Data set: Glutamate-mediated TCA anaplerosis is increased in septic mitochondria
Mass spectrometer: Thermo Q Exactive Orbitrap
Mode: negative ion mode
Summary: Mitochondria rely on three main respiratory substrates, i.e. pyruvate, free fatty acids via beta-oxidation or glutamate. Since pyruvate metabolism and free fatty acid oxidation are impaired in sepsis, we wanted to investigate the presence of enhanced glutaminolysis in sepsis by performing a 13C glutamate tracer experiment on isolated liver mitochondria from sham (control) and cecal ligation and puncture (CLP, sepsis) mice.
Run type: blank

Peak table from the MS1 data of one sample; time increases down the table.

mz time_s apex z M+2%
318.185 1610 4.6e5 1 40
181.010 1610 4.5e5 - -
214.146 1611 2.6e5 - -
318.981 1611 4.5e5 - -
367.261 1611 4.2e5 1 -
444.974 1611 2.1e5 - -
380.978 1611 1.6e5 - -
142.124 1612 1.6e6 1 -
312.183 1612 3.8e5 - -
362.971 1612 2.0e5 - -
312.219 1612 1.7e5 - -
406.184 1613 3.0e5 - -
640.564 1613 1.5e5 - -
113.022 1613 1.1e6 - -
256.193 1613 9.9e5 - -
353.246 1613 9.4e5 1 -
400.328 1613 3.2e5 - -
324.180 1613 2.8e5 - -
340.306 1614 5.5e5 - -
196.098 1614 2.6e5 - -
699.605 1614 2.0e5 - -
375.180 1614 2.3e6 1 -
457.184 1614 3.9e5 1 -
251.166 1614 3.4e5 - -
375.280 1614 3.2e5 - -
192.116 1614 2.7e5 - -
99.007 1614 2.6e5 - -
239.166 1614 2.2e5 - -
220.148 1615 2.4e6 1 -
345.277 1615 2.9e5 - -
235.135 1615 2.2e5 - -
296.188 1615 4.9e5 - -
312.292 1616 1.4e6 1 -
310.203 1616 3.0e5 - -
691.564 1616 1.8e5 - -
394.295 1616 1.7e5 - -
167.108 1617 2.7e5 - -
329.154 1617 1.6e5 - -
296.188 1617 4.7e5 - -
254.177 1617 3.6e5 - -
353.282 1617 3.4e5 1 -
367.298 1617 2.5e5 - -
127.077 1617 2.4e5 - -
155.108 1618 4.6e5 - -
299.187 1618 3.0e5 - -
325.251 1618 2.4e5 - -
434.268 1618 2.4e5 - -
116.973 1618 2.0e5 - -
191.108 1618 1.9e5 - -
374.246 1618 7.5e5 1 -
264.198 1618 2.5e5 - -
204.971 1619 1.6e5 - -
395.329 1620 2.8e5 - -
227.130 1620 3.5e5 - -
306.245 1620 1.5e5 - -
343.233 1621 5.9e5 - -
318.185 1621 5.1e5 1 33
309.172 1621 4.2e5 1 -
338.235 1621 1.5e5 - -
238.182 1621 1.5e5 - -
447.272 1622 1.8e5 - -
342.229 1622 3.0e6 - -
319.217 1622 3.6e5 - -
196.171 1622 1.9e5 - -
343.261 1623 2.3e6 1 -
266.177 1623 1.1e6 1 -
283.240 1623 1.0e6 1 -
157.107 1623 5.7e5 - -
195.140 1624 2.7e6 1 -
239.130 1624 2.9e6 1 -
321.133 1624 2.2e5 - -
328.214 1625 2.9e5 - -
154.064 1625 2.4e5 - -
284.188 1625 2.2e5 - -
317.022 1625 2.1e5 - -
242.119 1625 1.6e5 - -
385.009 1625 1.5e5 - -
303.006 1627 2.8e5 - -
411.288 1627 2.1e5 - -
372.219 1628 1.8e5 - -
218.987 1628 1.6e5 - -
241.145 1628 4.0e5 - -
444.335 1628 2.6e5 - -
223.135 1628 2.1e5 - -
234.151 1628 2.0e5 - -
320.201 1629 1.8e6 1 39
142.124 1629 7.5e5 - -
183.140 1629 7.5e5 1 -
284.224 1629 7.4e5 1 -
100.077 1629 5.4e5 - -
330.230 1629 4.1e5 - -
305.165 1629 3.2e5 - -
171.151 1629 2.1e5 - -
429.299 1629 1.7e5 - -
269.188 1629 1.6e6 1 -
227.177 1629 9.9e5 1 -
512.409 1629 2.7e5 1 -
241.193 1629 2.2e5 - -
183.187 1630 1.0e6 1 -
309.180 1630 9.3e5 1 -
570.523 1630 3.4e5 - -
181.172 1630 3.1e5 - -
277.029 1630 2.3e5 - -
391.184 1630 2.2e5 - -
270.172 1630 1.5e5 - -
342.322 1631 1.1e6 - -
294.172 1631 3.0e5 - -
384.244 1631 2.7e5 - -
625.565 1631 2.5e5 - -
375.280 1631 3.9e5 1 33
697.539 1631 2.3e5 1 -
411.263 1631 1.7e5 - -
499.414 1631 1.5e5 - -
339.303 1632 3.3e6 1 -
399.324 1632 1.9e6 1 -
508.378 1632 1.7e5 - -
501.393 1632 1.5e5 - -
182.119 1632 1.5e5 - -
380.168 1632 2.4e5 - -
428.315 1632 1.8e5 - -
298.164 1633 7.7e5 1 -
236.130 1633 1.8e5 - -
216.161 1633 6.8e5 1 -
614.549 1633 2.0e5 - -
457.385 1633 1.7e5 - -
353.245 1634 2.3e6 1 -
299.235 1634 1.8e6 1 -
250.146 1634 4.6e5 - -
435.249 1634 1.9e5 - -
280.193 1635 2.1e6 1 -
377.295 1635 4.3e5 1 35
143.992 1635 1.8e5 - -
401.340 1635 3.1e6 1 -
237.150 1635 2.1e6 1 -
276.161 1635 1.2e6 1 -
381.238 1635 2.0e5 - -
171.028 1635 1.9e5 - -
232.171 1635 1.6e5 - -
348.219 1637 2.2e6 1 -
367.261 1637 4.6e5 - -
207.103 1637 2.9e5 - -
236.166 1637 2.1e5 - -
266.213 1637 2.0e6 1 -
326.235 1637 1.8e6 1 -
194.156 1637 1.1e6 1 -
304.229 1637 8.0e5 1 -
212.166 1637 6.9e5 - -
302.190 1637 3.2e5 1 30
140.108 1639 2.4e6 1 -
309.172 1639 6.6e5 1 -
280.120 1639 2.8e5 - -
157.124 1640 2.6e6 1 -
241.145 1640 2.5e5 - -
500.408 1640 1.7e5 - -
227.166 1641 3.0e6 1 -
324.180 1641 1.9e5 - -
281.224 1642 1.4e6 1 -
341.245 1642 5.9e5 1 -
342.302 1642 2.1e5 - -
399.288 1642 1.6e5 - -
306.208 1642 4.6e5 - -
300.219 1642 3.1e5 - -
315.230 1643 2.3e5 - -
259.192 1643 1.5e5 - -
415.111 1643 1.5e5 - -
256.193 1644 1.8e6 1 -
529.480 1644 4.8e5 - -
504.432 1644 3.2e5 - -
236.143 1644 1.5e5 - -
338.196 1644 1.5e5 - -
518.411 1644 1.5e5 - -
225.150 1645 1.7e5 - -
312.292 1646 5.1e5 1 -
297.219 1646 2.6e5 - -
365.268 1646 7.3e5 - -
542.455 1647 3.8e5 - -
457.386 1648 2.2e5 - -
362.246 1648 6.0e5 1 -
295.240 1649 1.2e6 1 -
270.208 1649 3.7e5 - -
229.182 1649 2.6e5 - -
528.476 1650 1.4e6 - -
419.293 1650 3.5e5 1 -
482.435 1650 2.5e5 - -
115.077 1651 2.0e5 - -
290.198 1651 4.5e5 - -
279.158 1652 1.5e5 - -
275.187 1653 2.9e6 - -
257.177 1653 7.0e5 1 -
396.277 1653 2.2e5 - -
372.219 1653 1.8e5 - -
457.419 1653 2.8e5 - -
309.219 1653 2.2e5 - -
265.182 1654 2.1e5 - -
126.101 1654 1.5e5 - -
276.191 1654 4.1e5 - -
557.492 1654 3.3e5 - -
321.256 1654 2.8e5 - -
415.319 1654 2.0e5 - -
300.219 1655 4.2e5 - -
